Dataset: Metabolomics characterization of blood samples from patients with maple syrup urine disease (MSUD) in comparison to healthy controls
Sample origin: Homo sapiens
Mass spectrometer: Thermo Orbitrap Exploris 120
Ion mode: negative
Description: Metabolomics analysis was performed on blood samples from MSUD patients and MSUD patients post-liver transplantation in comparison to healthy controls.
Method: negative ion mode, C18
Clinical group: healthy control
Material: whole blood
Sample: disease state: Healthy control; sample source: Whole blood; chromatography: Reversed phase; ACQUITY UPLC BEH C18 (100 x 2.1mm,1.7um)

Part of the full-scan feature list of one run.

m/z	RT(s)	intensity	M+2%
187.061	195	4.6e4	-
829.576	195	3.1e5	-
817.644	195	9.7e4	-
809.553	195	7.9e4	-
771.538	195	7.0e4	-
293.140	195	7.0e4	-
653.536	195	6.6e4	-
235.979	195	5.1e4	-
805.520	195	5.1e4	-
723.497	195	2.2e5	-
887.685	195	4.8e4	-
651.448	195	4.6e4	-
774.544	196	7.5e4	-
756.586	196	7.1e4	-
133.027	196	6.2e4	-
896.638	196	6.2e4	-
393.172	196	5.0e4	-
301.239	196	4.7e4	-
828.576	196	5.8e5	-
887.565	196	1.8e5	-
739.585	196	9.7e4	-
856.514	196	9.3e4	-
93.622	196	7.1e4	-
924.595	196	6.7e4	-
187.134	196	6.4e4	-
722.594	196	6.2e4	-
283.256	196	5.6e4	-
749.532	196	6.1e5	-
854.592	196	1.1e5	-
161.914	196	4.7e4	-
836.545	197	7.6e5	-
736.610	197	1.4e5	-
804.517	197	9.6e4	-
87.393	197	4.9e4	-
115.040	197	4.5e4	-
806.498	197	1.8e5	-
80.391	197	5.0e4	-
83.170	197	4.9e4	-
236.977	197	4.6e4	-
84.621	198	3.5e5	-
833.611	198	1.2e5	-
702.516	198	9.3e4	-
773.581	198	3.0e5	-
80.280	198	1.4e5	-
770.535	198	1.1e5	-
855.595	198	7.5e4	-
255.242	198	5.0e4	-
242.176	198	1.1e5	-
828.536	198	5.1e4	-
143.021	198	4.8e4	-
724.520	198	3.4e5	-
791.565	198	4.6e4	-
892.607	199	2.3e5	-
744.519	199	2.1e5	-
701.513	199	1.9e5	-
407.310	199	7.5e4	-
828.613	199	4.6e4	-
792.554	199	4.9e4	-
834.586	199	1.6e5	-
878.592	199	7.4e4	-
760.492	199	1.2e5	-
808.550	199	1.2e5	-
810.508	199	1.2e5	-
293.176	199	1.1e5	-
745.522	199	1.0e5	-
288.994	199	5.0e4	-
142.020	200	2.0e5	-
325.311	200	9.5e4	-
765.594	200	5.2e4	-
84.732	200	3.4e5	-
762.539	200	5.4e4	-
765.560	200	3.8e5	-
461.364	200	1.1e5	-
462.367	200	5.5e4	-
805.520	200	5.0e4	-
762.628	200	4.7e4	-
687.543	201	2.4e5	-
683.101	201	8.6e4	-
773.534	201	6.5e4	-
845.543	201	5.9e4	-
84.732	201	3.6e5	-
852.612	201	3.2e5	-
737.537	201	2.1e5	-
783.538	201	1.8e5	-
832.571	201	1.8e5	-
859.558	201	1.0e5	-
834.516	201	9.9e4	-
838.596	201	8.9e4	-
83.175	201	8.1e4	-
699.478	201	5.9e4	-
791.592	201	5.1e4	-
190.397	201	5.0e4	-
734.594	201	4.7e4	-
705.519	201	3.0e5	-
83.063	201	2.0e5	-
128.005	201	5.2e4	-
731.534	201	3.2e5	-
732.518	201	2.7e5	-
521.385	201	1.4e5	-
742.533	201	1.2e5	-
481.247	201	6.2e4	-
818.647	201	5.8e4	-
850.524	201	5.0e4	-
738.540	202	1.1e5	-
84.844	202	6.3e4	-
703.608	202	5.9e4	-
822.528	202	5.3e4	-
187.061	202	4.5e4	-
752.561	202	4.1e5	-
782.534	202	3.5e5	-
706.523	202	1.3e5	-
702.604	202	1.0e5	-
691.503	202	8.7e4	-
541.426	202	7.2e4	-
157.087	202	7.1e4	-
752.524	203	1.2e5	-
731.507	203	8.8e4	-
173.082	203	6.3e4	-
283.254	203	4.8e4	-
702.535	203	1.3e5	-
739.535	203	6.8e4	-
177.038	203	4.6e4	-
754.568	203	7.3e4	-
468.239	203	7.3e4	-
185.082	203	4.7e4	-
287.994	204	3.9e5	-
730.503	204	2.2e5	-
395.389	204	1.1e5	-
877.663	204	7.1e4	-
743.541	204	5.1e4	-
255.241	204	4.9e4	-
283.274	204	4.6e4	-
701.532	204	4.3e5	-
784.550	204	1.3e5	-
759.538	204	1.0e5	-
719.466	204	6.5e4	-
806.589	204	5.8e4	-
90.028	204	5.7e4	-
753.527	204	5.4e4	-
826.597	204	6.4e5	-
881.519	204	8.1e4	-
771.518	204	7.8e4	-
481.247	204	5.7e4	-
796.578	204	5.5e4	-
650.477	204	5.4e4	-
737.613	204	4.8e4	-
312.299	204	4.5e4	-
727.548	204	2.8e5	-
676.589	204	6.3e4	-
812.580	205	2.1e5	17
860.602	205	2.1e5	15
821.642	205	1.1e5	-
828.530	205	4.9e4	-
794.570	205	3.3e5	-
828.604	205	9.9e4	-
778.541	205	7.0e4	-
688.589	205	6.9e4	-
846.587	205	6.6e4	-
882.521	205	4.6e4	-
171.028	205	7.1e4	-
752.487	205	5.3e4	-
607.422	205	2.3e5	-
445.369	205	7.8e4	-
889.578	205	6.0e4	-
785.553	205	5.9e4	-
156.991	206	3.9e5	-
791.542	206	7.6e4	-
705.579	206	6.5e4	-
199.170	206	4.6e4	-
726.545	206	5.1e5	-
593.406	206	8.1e4	-
802.524	206	5.4e4	-
255.242	206	4.6e4	-
795.574	206	1.7e5	-
888.575	206	1.0e5	-
497.167	206	9.2e4	-
859.589	206	7.8e4	-
245.984	206	6.0e4	-
734.477	206	5.8e4	-
758.535	206	2.0e5	-
869.611	206	1.0e5	-
779.543	206	4.8e4	-
790.539	207	1.6e5	-
610.396	207	5.3e4	-
868.607	207	1.9e5	-
858.586	207	1.2e5	-
425.364	207	8.3e4	-
831.632	207	6.2e4	-
255.242	207	4.7e4	-
855.593	207	4.5e4	-
737.497	208	6.9e4	-
913.581	208	4.8e4	-
165.041	208	1.1e5	-
806.625	208	9.8e4	-
417.211	208	6.1e4	-
693.450	208	4.6e4	-
705.553	208	4.5e4	-
800.581	209	6.2e5	-
736.494	209	1.4e5	-
223.028	209	1.3e5	-
787.569	209	9.5e4	-
806.498	209	3.8e5	-
720.897	209	1.3e5	-
805.580	209	1.3e5	-
824.508	209	1.1e5	-
786.508	209	5.8e5	15
830.627	209	1.2e5	-
239.060	209	2.8e5	-
273.979	209	1.5e5	-
790.561	209	9.1e4	-
456.239	209	5.8e4	-
919.710	209	5.0e4	-
832.514	210	6.1e5	25
786.565	210	1.8e5	-
435.315	210	6.3e4	-
185.118	210	6.0e4	-
854.496	210	5.5e4	-
825.512	210	5.0e4	-
674.485	210	6.5e5	-
804.576	210	2.6e5	-
313.079	210	1.4e5	-
730.539	210	1.1e5	-
721.399	210	9.9e4	-
791.600	210	7.2e4	-
74.832	210	6.4e4	-
755.485	211	7.6e4	-
114.936	211	1.1e5	-
165.041	211	1.0e5	-
744.497	211	7.1e4	-
846.561	211	6.6e4	-
643.435	211	6.4e4	-
116.934	211	5.6e4	-
805.619	211	2.2e5	-
780.567	211	1.1e5	-
239.067	211	5.5e4	-
835.530	211	4.9e4	-
508.350	212	7.1e4	-
220.960	212	6.9e4	-
878.665	212	5.0e4	-
725.533	212	2.1e5	-
792.555	212	1.6e5	-
728.524	212	6.2e4	-
736.475	212	5.7e4	-
669.450	212	5.3e4	-
778.559	212	1.1e5	-
823.616	212	9.2e4	-
171.030	212	5.3e4	-
848.542	212	4.7e4	-
365.342	212	4.0e5	-
804.612	212	3.6e5	-
812.524	212	8.0e4	-
393.172	212	5.5e4	-
767.543	213	4.8e5	-
790.596	213	1.2e5	-
647.466	213	1.1e5	-
165.041	213	1.0e5	-
391.358	213	7.3e4	-
724.529	213	4.3e5	-
627.532	213	6.2e4	-
355.158	213	5.0e4	-
695.466	213	1.7e5	-
822.614	213	1.3e5	-
796.550	213	6.4e4	-
781.569	213	6.3e4	-
341.109	213	6.2e4	-
778.595	213	1.9e5	-
812.970	213	6.1e4	-
407.187	213	4.8e4	-
699.497	214	5.3e5	9
143.991	214	1.7e5	-
768.545	214	1.3e5	-
736.528	214	1.1e5	-
240.059	214	5.4e4	-
799.532	214	4.6e4	-
339.327	214	7.2e5	-
112.986	214	2.9e5	-
624.558	214	6.8e4	-
113.926	214	4.6e4	-
830.592	214	3.7e5	-
764.580	214	5.9e4	-
883.534	215	5.2e5	17
702.508	215	1.3e5	-
728.561	215	9.8e4	-
690.604	215	5.9e4	-
794.510	215	5.9e4	-
408.279	215	5.0e4	-
698.513	215	2.8e5	-
762.509	215	1.3e5	-
838.560	215	6.7e5	17
850.560	215	1.2e5	-
707.595	215	1.1e5	-
704.620	215	1.1e5	-
891.570	215	6.3e4	-
719.535	216	1.0e5	-
864.576	216	3.0e5	22
174.002	216	2.1e5	-
699.517	216	1.1e5	-
719.466	216	4.9e4	-
596.526	216	9.3e4	-
851.564	216	6.1e4	-
181.072	216	5.8e4	-
710.477	216	5.7e4	-
151.023	216	1.0e5	-
860.543	216	6.5e4	-
708.598	216	5.5e4	-
668.457	216	4.7e4	-
161.063	217	1.3e5	-
599.501	217	9.6e4	-
115.921	217	7.8e5	-
101.934	217	4.8e5	-
115.021	217	2.1e5	-
128.950	217	1.7e5	-
808.513	217	1.4e5	-
116.921	217	1.1e5	-
165.038	217	9.6e4	-
177.038	217	9.6e4	-
144.923	217	8.9e4	-
215.922	217	8.7e4	-
361.257	217	6.3e4	-
114.024	217	4.9e4	-
119.947	217	4.6e4	-
133.031	217	2.4e5	-
132.943	217	1.1e5	-
129.976	217	6.5e4	-
452.286	217	4.6e4	-
176.042	217	4.6e4	-
205.014	218	3.7e5	-
178.018	218	1.3e5	-
158.012	218	1.2e5	-
123.902	218	1.2e5	-
132.035	218	6.0e4	-
164.042	218	5.8e4	-
119.033	218	3.9e5	-
204.018	218	2.7e5	-
147.947	218	6.8e4	-
188.023	218	5.9e4	-
249.021	218	5.5e4	-
190.038	218	4.7e4	-
116.929	218	3.3e5	-
161.914	218	2.8e5	-
118.037	218	1.8e5	-
216.054	218	1.3e5	-
173.955	218	1.3e5	-
150.026	218	9.3e4	-
243.899	218	8.6e4	-
809.517	218	7.4e4	-
191.035	218	7.2e4	-
144.033	218	6.9e4	-
114.949	218	6.1e4	-
234.046	218	4.7e4	-
174.951	218	5.5e5	-
103.024	218	2.7e5	-
151.023	218	2.3e5	-
246.045	218	2.3e5	-
247.042	218	2.2e5	-
142.925	218	1.8e5	-
164.042	218	9.6e4	-
245.049	218	8.8e4	-
193.034	218	8.7e4	-
156.945	218	8.7e4	-
189.019	218	7.1e4	-
99.926	218	4.8e4	-
248.025	218	4.5e4	-
276.054	219	4.5e5	-
275.057	219	3.0e5	-
277.050	219	2.9e5	-
194.030	219	2.4e5	-
319.064	219	8.4e4	-
321.057	219	7.3e4	-
288.034	219	6.7e4	-
230.939	219	5.7e4	-
287.038	219	5.1e4	-
291.049	219	4.6e4	-
290.052	219	4.6e4	-
159.939	219	7.3e5	-
306.045	219	6.5e5	-
260.045	219	5.7e5	-
305.049	219	5.0e5	-
216.038	219	4.9e5	-
307.041	219	3.7e5	-
191.071	219	2.3e5	-
201.042	219	2.0e5	-
177.016	219	2.0e5	-
176.020	219	1.8e5	-
176.059	219	1.5e5	-
320.061	219	1.3e5	-
274.061	219	1.1e5	-
220.035	219	8.8e4	-
175.951	219	6.4e4	-
318.068	219	4.5e4	-
161.936	219	3.2e5	-
195.027	219	2.4e5	-
304.052	219	2.1e5	-
165.038	219	1.8e5	-
190.075	219	1.6e5	-
244.954	219	9.4e4	-
121.031	219	7.7e4	-
107.021	219	6.5e4	-
132.923	219	6.2e4	-
215.042	219	5.9e4	-
